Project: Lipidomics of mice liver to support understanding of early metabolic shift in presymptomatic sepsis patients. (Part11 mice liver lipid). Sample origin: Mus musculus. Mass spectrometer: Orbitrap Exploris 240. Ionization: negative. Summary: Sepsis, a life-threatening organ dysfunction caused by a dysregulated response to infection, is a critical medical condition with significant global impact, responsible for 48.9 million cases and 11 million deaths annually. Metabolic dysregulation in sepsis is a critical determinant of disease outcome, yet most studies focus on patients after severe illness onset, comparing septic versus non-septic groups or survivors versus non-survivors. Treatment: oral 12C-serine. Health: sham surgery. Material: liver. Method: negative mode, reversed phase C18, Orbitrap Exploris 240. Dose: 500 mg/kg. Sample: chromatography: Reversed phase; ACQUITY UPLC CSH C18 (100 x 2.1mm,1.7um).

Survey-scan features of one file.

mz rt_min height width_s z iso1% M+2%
826.560 6.32 1.9e7 8 1 52 14
727.108 6.33 1.0e6 6 1 68 -
817.157 6.34 2.0e6 6 1 78 62
893.155 6.34 9.2e5 6 1 88 78
933.124 6.34 7.5e5 7 1 63 66
206.973 6.35 4.3e6 14 1 5 -
221.025 6.35 8.0e5 13 - - -
712.492 6.37 1.6e6 7 1 47 11
493.242 6.37 8.2e5 14 1 31 -
762.507 6.49 5.6e6 6 1 51 14
876.575 6.50 9.7e5 7 1 56 19
799.139 6.51 2.6e7 6 1 68 54
808.037 6.51 2.2e6 6 1 61 -
773.069 6.51 1.3e6 6 1 52 74
736.492 6.51 1.3e6 6 1 51 -
811.035 6.51 1.3e6 6 1 83 47
771.146 6.51 1.1e6 6 1 61 73
719.149 6.53 1.2e7 7 1 62 81
746.168 6.53 5.9e6 6 1 62 52
798.165 6.53 4.9e6 8 - - -
755.175 6.53 2.5e6 6 1 71 50
203.087 6.53 1.4e6 7 - - -
849.123 6.53 9.0e5 6 1 70 68
818.066 6.54 5.7e6 6 1 68 78
202.079 6.54 4.4e6 8 1 14 -
521.082 6.54 1.5e6 6 - - -
639.127 6.55 1.0e7 6 1 56 43
828.094 6.55 4.9e6 7 1 64 53
729.177 6.55 2.8e6 8 1 60 52
810.035 6.55 2.6e6 6 - - -
522.082 6.55 8.8e5 6 1 50 24
740.545 6.55 7.7e5 7 1 44 -
751.159 6.55 7.6e5 7 1 40 35
661.109 6.55 7.6e5 6 1 50 47
593.122 6.56 1.9e8 6 1 56 40
683.172 6.56 2.9e7 6 - - -
684.173 6.56 2.1e7 6 - - -
685.171 6.56 1.5e7 6 1 47 19
797.165 6.56 7.5e6 8 - - -
800.544 6.56 3.5e6 7 1 59 13
546.189 6.60 2.1e6 7 1 33 95
556.218 6.60 9.7e5 7 1 42 68
788.546 6.60 9.3e5 7 1 43 -
206.973 6.62 8.7e6 30 1 5 -
591.329 6.62 3.0e6 7 1 35 7
547.322 6.63 2.3e6 6 1 32 7
221.025 6.63 1.5e6 12 1 8 -
590.333 6.63 7.5e5 7 - - -
256.955 6.70 1.4e6 10 - - -
747.565 6.73 3.1e6 7 1 41 9
939.161 6.73 1.0e6 7 1 86 82
918.547 6.74 4.2e6 12 - - -
980.517 6.74 2.2e6 12 1 56 -
817.157 6.75 2.2e6 6 1 76 64
840.531 6.75 1.3e6 12 - - -
727.107 6.75 1.1e6 6 1 72 55
850.560 6.78 8.5e7 8 1 51 17
738.507 6.79 2.5e6 8 1 47 14
919.550 6.81 2.4e6 12 1 31 9
841.535 6.81 7.1e5 12 1 83 -
893.155 6.83 3.3e6 9 1 86 76
803.104 6.83 1.1e6 8 1 75 67
493.242 6.85 1.3e6 32 1 29 -
1048.505 6.85 8.2e5 14 1 57 20
986.534 6.85 8.0e5 14 1 54 -
256.955 6.91 1.7e6 23 - - -
210.950 6.92 1.9e6 23 - - -
299.002 6.92 8.1e5 23 1 8 -
876.575 7.00 1.5e7 9 1 55 17
944.563 7.00 1.5e6 10 1 57 18
1006.533 7.00 7.8e5 10 - - -
834.529 7.02 3.1e6 8 1 54 16
304.914 7.12 7.2e5 20 - - -
776.544 7.15 4.5e6 9 1 44 12
887.193 7.15 3.7e6 6 1 72 58
953.536 7.21 9.8e5 5 1 49 14
956.517 7.23 1.4e6 15 - - -
894.547 7.24 2.5e6 15 1 54 18
885.549 7.26 2.5e7 8 1 52 17
826.560 7.28 7.8e7 10 1 51 14
816.530 7.28 8.0e5 15 - - -
762.507 7.31 6.3e7 9 1 48 13
957.521 7.34 7.5e5 14 - - -
830.494 7.35 1.8e6 13 1 45 16
892.465 7.35 9.5e5 14 1 55 -
210.950 7.42 1.3e6 8 - - -
256.955 7.43 1.2e6 8 - - -
920.562 7.46 1.4e6 8 1 50 16
982.534 7.46 8.0e5 7 1 48 22
869.165 7.47 1.6e6 6 1 81 96
852.575 7.49 2.1e7 10 1 51 15
747.517 7.49 1.5e6 9 1 49 13
856.510 7.49 1.3e6 7 1 52 -
947.181 7.49 1.2e6 7 1 80 75
788.523 7.50 2.5e7 8 1 50 14
789.144 7.50 3.8e6 7 1 67 53
810.528 7.50 3.8e6 8 1 54 13
861.550 7.50 1.1e6 7 1 60 20
918.481 7.50 7.6e5 7 1 57 16
743.139 7.51 5.9e7 7 1 69 56
833.189 7.51 4.3e6 7 1 77 70
727.108 7.51 2.5e6 7 1 68 -
815.178 7.51 1.2e6 8 1 79 -
817.156 7.52 4.0e6 7 1 83 77
202.079 7.54 2.3e6 14 1 11 -
729.107 7.54 1.4e6 7 1 44 20
803.196 7.55 3.4e6 7 1 72 53
802.560 7.59 1.2e8 10 1 48 13
593.122 7.62 8.2e5 9 - - -
595.101 7.63 1.1e7 7 1 53 38
713.146 7.63 3.4e6 7 1 62 59
667.141 7.64 2.5e7 8 1 66 50
932.517 7.64 2.1e6 14 1 53 18
870.547 7.66 4.5e6 14 1 47 14
792.531 7.66 1.4e6 12 1 45 38
493.242 7.66 1.3e6 15 1 28 -
1000.506 7.68 8.5e5 8 1 52 18
873.157 7.68 7.5e5 7 1 83 73
938.534 7.68 7.3e5 10 1 48 -
206.973 7.72 6.2e6 22 - - -
256.955 7.74 1.3e6 18 1 5 2
221.025 7.74 1.1e6 22 1 10 -
210.950 7.75 1.6e6 18 - - -
896.563 7.79 1.6e6 14 1 49 17
958.533 7.80 8.5e5 13 1 58 20
864.575 7.80 7.4e5 9 1 53 -
828.575 7.83 2.2e7 12 1 50 14
833.189 7.83 9.3e5 7 1 66 58
567.088 7.83 8.4e5 7 1 40 32
743.138 7.84 2.8e6 8 1 73 55
806.495 7.84 2.8e6 10 1 45 -
878.591 7.84 7.3e5 9 1 51 16
738.507 7.86 4.2e7 8 1 47 12
868.465 7.86 1.5e6 10 1 52 16
1040.122 7.97 2.7e6 12 - - -
1043.120 7.97 1.8e6 12 - - -
1032.091 7.97 1.8e6 11 1 77 59
1031.094 7.99 1.2e6 10 - - -
1021.197 8.00 1.5e7 10 1 88 81
1019.222 8.00 1.3e6 12 1 95 -
1071.179 8.00 9.2e5 8 1 79 78
977.230 8.01 1.1e6 9 1 85 74
941.205 8.02 5.5e6 10 1 92 108
968.224 8.02 2.4e6 10 1 85 73
387.097 8.02 1.8e6 8 1 34 21
951.234 8.03 4.0e7 9 1 91 82
313.078 8.03 1.5e7 9 1 23 13
239.060 8.03 9.9e6 9 - - -
223.028 8.03 6.6e6 8 - - -
297.047 8.03 2.0e6 8 - - -
1030.093 8.03 1.3e6 11 - - -
240.059 8.03 1.3e6 8 1 9 -
224.027 8.03 9.9e5 8 1 12 -
461.116 8.04 1.3e6 8 1 42 28
971.222 8.04 1.2e6 9 - - -
241.056 8.04 9.9e5 8 - - -
833.514 8.06 1.6e6 10 1 28 -
962.468 8.06 8.7e5 11 1 60 25
1042.120 8.08 2.9e6 12 - - -
1051.152 8.08 2.3e6 7 1 95 48
1041.123 8.08 2.3e6 12 - - -
1050.151 8.08 2.1e6 12 - - -
1044.118 8.08 1.3e6 12 1 52 -
764.523 8.09 4.1e7 10 1 46 12
832.510 8.09 3.4e6 10 - - -
900.498 8.09 7.8e5 12 1 56 -
894.481 8.10 1.8e6 11 1 54 21
840.576 8.10 7.7e5 9 1 53 -
887.565 8.12 2.2e6 8 1 53 14
789.144 8.13 4.5e6 8 1 73 61
797.603 8.13 2.2e6 9 1 48 11
743.139 8.14 5.8e7 8 1 73 61
202.079 8.14 1.9e6 16 - - -
833.189 8.15 6.0e6 8 1 75 65
869.165 8.15 3.1e6 9 1 73 95
815.178 8.15 1.6e6 8 1 77 61
947.181 8.16 2.6e6 9 1 83 70
896.185 8.16 1.0e6 9 1 77 77
903.153 8.16 9.6e5 8 1 82 61
852.575 8.19 1.6e6 12 1 59 -
828.575 8.20 1.9e7 10 1 52 15
714.508 8.20 1.7e7 8 1 43 11
521.082 8.20 1.1e6 7 1 43 32
844.465 8.20 7.7e5 9 - - -
567.088 8.21 2.5e6 7 1 50 31
896.562 8.21 1.7e6 10 1 53 16
782.495 8.21 1.4e6 9 1 42 12
958.533 8.21 8.4e5 10 1 53 24
667.141 8.23 2.4e6 8 1 66 52
932.105 8.26 7.9e5 12 - - -
746.512 8.27 1.5e6 9 1 44 14
776.523 8.41 7.3e5 9 1 49 14
840.575 8.42 1.6e6 10 1 52 17
740.523 8.44 1.3e7 10 1 46 12
808.510 8.44 1.3e6 11 1 47 14
816.576 8.44 7.7e5 11 1 49 -
870.481 8.45 8.1e5 9 1 48 -
854.591 8.47 2.1e6 14 1 53 16
764.523 8.68 1.4e6 17 1 47 -
816.575 8.79 1.4e6 11 1 51 13
304.914 8.86 7.2e5 84 - - -
722.513 8.95 2.8e6 10 1 44 12
854.591 8.97 8.6e5 11 1 49 16
493.242 8.98 1.1e6 91 - - -
1008.549 9.01 1.0e6 10 1 56 20
878.591 9.04 1.8e7 10 1 54 17
817.157 9.04 2.5e6 9 1 81 67
946.578 9.04 1.9e6 11 1 62 18
727.107 9.04 1.1e6 8 1 71 54
210.950 9.05 1.7e6 106 - - -
752.523 9.08 1.4e6 11 1 46 -
766.539 9.11 1.2e6 11 1 47 -
748.528 9.11 7.6e5 15 1 53 15
778.560 9.15 5.8e6 11 1 46 12
872.563 9.44 3.4e6 13 1 51 15
934.533 9.44 1.8e6 14 1 57 -
804.576 9.45 3.7e7 12 1 47 13
794.547 9.47 1.1e6 12 1 45 38
940.549 9.47 9.1e5 14 1 49 -
1002.520 9.49 9.2e5 14 - - -
817.157 9.50 3.4e6 10 1 76 66
727.108 9.50 1.4e6 10 1 65 52
907.207 9.50 1.0e6 11 1 86 79
961.212 9.51 2.4e6 9 1 80 65
1021.199 9.55 7.6e5 11 1 85 79
572.481 9.64 1.6e6 10 1 44 35
650.497 9.65 2.5e6 8 1 40 9
582.510 9.66 7.3e6 9 1 37 9
202.079 9.67 9.9e5 16 - - -
922.578 9.68 3.1e6 14 - - -
854.591 9.72 4.2e7 12 1 52 16
790.539 9.72 1.7e7 10 1 49 15
984.549 9.73 1.6e6 14 1 56 19
923.582 9.73 1.6e6 14 1 31 -
858.526 9.73 1.2e6 13 1 45 14
844.562 9.73 9.3e5 14 - - -
803.105 9.78 3.7e6 10 1 77 61
880.606 9.84 1.8e6 11 1 52 16
299.002 10.01 7.6e5 39 - - -
256.955 10.02 1.6e6 101 - - -
766.539 10.05 9.6e5 10 1 51 16
206.973 10.06 7.1e6 87 1 6 -
961.552 10.09 1.1e6 14 - - -
893.155 10.11 2.4e6 9 1 86 76
899.582 10.11 1.9e6 14 1 29 -
830.591 10.12 4.3e7 12 1 51 14
965.195 10.12 4.4e6 9 1 91 83
875.145 10.12 1.8e6 9 1 79 73
820.563 10.12 1.2e6 14 1 45 39
803.105 10.13 9.5e5 8 1 66 62
202.079 10.13 8.3e5 12 1 13 -
221.025 10.14 1.1e6 91 - - -
898.578 10.15 3.6e6 14 - - -
960.549 10.15 2.0e6 14 - - -
1028.536 10.15 9.7e5 16 - - -
966.565 10.15 8.3e5 16 - - -
716.523 10.16 9.2e5 16 - - -
1025.161 10.23 2.2e6 11 1 92 92
856.606 10.24 1.4e6 14 1 55 -
1117.139 10.38 1.9e6 17 - - -
817.157 10.42 9.5e5 10 1 79 72
744.139 10.43 4.0e6 10 - - -
745.138 10.43 3.1e6 10 1 47 -
907.208 10.44 7.2e5 8 - - -
896.496 10.46 2.8e6 14 1 53 17
1052.250 10.46 7.2e5 13 - - -
766.539 10.47 6.6e7 12 1 51 13
743.139 10.47 5.9e6 10 - - -
1124.170 10.47 2.8e6 8 1 99 86
1106.110 10.47 1.7e6 18 - - -
1104.112 10.47 1.2e6 18 1 89 -
1119.138 10.47 8.3e5 16 - - -
834.526 10.48 5.0e6 14 1 49 15
864.506 10.48 7.4e5 14 1 52 20
1025.253 10.49 3.9e7 10 1 95 92
313.078 10.49 8.6e6 10 1 24 16
1015.224 10.49 4.2e6 12 1 90 -
387.097 10.49 2.5e6 10 1 32 20
1093.240 10.49 1.4e6 13 1 98 -
1051.249 10.49 7.2e5 12 - - -
239.060 10.50 8.1e6 10 - - -
223.028 10.50 6.5e6 10 - - -
1042.242 10.50 2.7e6 12 1 86 87
202.079 10.50 2.1e6 12 - - -
297.047 10.50 1.4e6 10 1 21 -
240.058 10.50 1.2e6 10 1 12 -
224.027 10.50 9.1e5 10 1 11 -
241.056 10.50 8.9e5 9 - - -
1017.223 10.51 4.8e6 12 1 70 47
902.513 10.51 1.1e6 16 1 49 21
225.025 10.51 7.1e5 9 - - -
964.484 10.52 1.3e6 16 - - -
1118.137 10.53 1.3e6 17 - - -
1107.110 10.53 1.1e6 19 1 99 -
1116.139 10.55 2.8e6 17 - - -
1114.140 10.55 2.3e6 17 1 93 -
1095.216 10.57 7.2e6 18 1 99 87
792.554 10.60 2.3e6 10 1 54 15
206.973 10.92 4.1e6 35 - - -
221.025 10.92 7.5e5 21 - - -
742.539 10.93 7.6e6 11 1 46 12
856.607 10.93 4.7e6 12 1 52 16
210.950 10.93 1.4e6 36 - - -
256.955 10.93 1.3e6 37 - - -
810.526 10.93 8.9e5 11 - - -
493.242 10.93 8.2e5 19 1 28 7
768.554 11.77 1.1e6 13 1 46 14
1035.231 12.52 1.7e6 11 1 87 -
832.607 12.55 2.0e6 17 1 51 14
1037.230 12.56 1.2e6 12 1 63 -
304.914 12.75 1.0e6 180 - - -
1011.200 12.75 8.1e5 11 1 85 88
1082.168 12.75 7.6e5 12 - - -
249.978 12.77 8.6e5 3 - - -
1081.174 13.03 1.0e6 9 1 90 86
1028.193 13.04 7.3e5 5 1 91 87
1079.188 13.07 9.6e5 7 1 92 -
1001.171 13.07 7.4e5 7 1 89 107
876.146 13.08 8.6e5 7 1 86 -
493.242 13.11 8.2e5 8 1 27 -
681.512 13.11 7.5e5 6 1 44 -
593.122 13.14 1.1e6 5 1 57 33
1180.125 13.15 9.8e5 6 1 97 67
1191.158 13.15 8.4e5 6 1 68 -
1167.258 13.16 2.2e6 5 1 102 -
239.060 13.17 2.0e7 4 - - -
1091.241 13.17 8.7e6 5 1 71 56
1089.242 13.17 6.1e6 5 1 109 -
241.056 13.17 1.8e6 5 - - -
1126.269 13.17 1.0e6 4 1 96 58
1125.269 13.17 8.6e5 5 - - -
1099.271 13.19 5.9e7 4 1 104 100
223.028 13.19 1.7e7 4 - - -
1169.236 13.19 7.9e6 5 1 109 102
313.078 13.19 7.4e6 4 1 21 12
202.079 13.19 5.8e6 4 1 14 -
1116.270 13.19 3.0e6 5 1 98 94
387.097 13.19 2.8e6 4 1 32 21
858.622 13.19 2.7e6 5 1 51 16
240.058 13.19 2.5e6 4 1 10 8
224.027 13.19 2.4e6 4 1 13 -
225.025 13.19 2.2e6 4 - - -
297.047 13.19 1.7e6 4 1 18 -
203.087 13.19 1.5e6 4 - - -
744.554 13.19 1.4e6 5 1 38 -
201.071 13.19 8.0e5 4 - - -
203.074 13.19 7.2e5 4 - - -
875.145 13.20 6.1e6 4 1 88 76
1071.167 13.20 2.8e6 5 1 90 86
1029.157 13.20 1.9e6 5 1 37 -
1115.209 13.20 1.6e6 4 1 49 58
965.195 13.21 1.7e7 4 1 88 84
803.106 13.21 1.5e6 4 1 67 68
893.156 13.21 1.5e6 5 1 70 61
1190.158 13.21 1.1e6 7 - - -
1188.158 13.21 8.3e5 6 1 93 -
1079.188 13.22 1.4e6 8 1 103 -
1011.200 13.25 1.9e6 6 1 92 86
794.570 13.28 2.4e6 4 1 56 13
1003.170 13.29 1.4e6 4 1 65 44
1081.187 13.29 1.3e6 8 - - -
1001.171 13.29 1.2e6 8 1 87 -
1088.157 13.38 8.9e5 5 1 89 101
1025.162 13.39 1.3e7 5 1 99 95
1011.200 13.39 3.8e6 7 1 94 83
1139.154 13.40 1.8e6 5 1 107 -
1063.137 13.40 1.3e6 5 1 76 50
1061.139 13.40 1.1e6 5 1 85 -
1085.134 13.41 7.9e5 7 1 101 -
951.233 13.42 2.4e6 4 1 86 76
965.195 13.49 1.8e7 4 1 92 89
875.145 13.49 6.7e6 4 1 82 70
1003.170 13.49 4.5e6 5 1 62 45
1081.179 13.49 4.5e6 5 1 86 71
1079.188 13.49 3.9e6 5 1 96 -
1001.171 13.49 3.8e6 5 1 99 -
1028.190 13.49 2.4e6 4 1 76 76
1024.177 13.49 1.2e6 8 - - -
893.155 13.49 9.0e5 4 - - -
242.943 13.49 8.8e5 50 - - -
895.154 13.49 8.4e5 3 1 54 -
894.156 13.49 8.4e5 4 - - -
1102.087 13.49 7.2e5 3 1 66 41
951.234 13.53 1.4e7 4 1 88 82
1019.221 13.53 3.6e6 3 1 88 78
941.205 13.53 2.8e6 3 1 93 96
815.178 13.53 1.3e6 4 - - -
816.179 13.53 1.1e6 4 1 79 52
905.228 13.53 1.1e6 4 1 92 73
743.139 13.53 8.1e5 4 1 70 -
593.122 13.53 7.5e5 3 1 54 32
1109.249 13.56 2.1e6 3 1 93 73
965.195 13.58 1.7e7 4 1 90 84
875.145 13.58 6.2e6 4 1 80 80
803.105 13.58 1.6e6 4 - - -
804.106 13.58 1.3e6 4 1 81 39
893.156 13.58 1.0e6 4 - - -
894.156 13.58 9.4e5 3 1 81 46
1230.204 13.58 8.6e5 3 - - -
1011.200 13.59 4.8e6 4 1 88 77
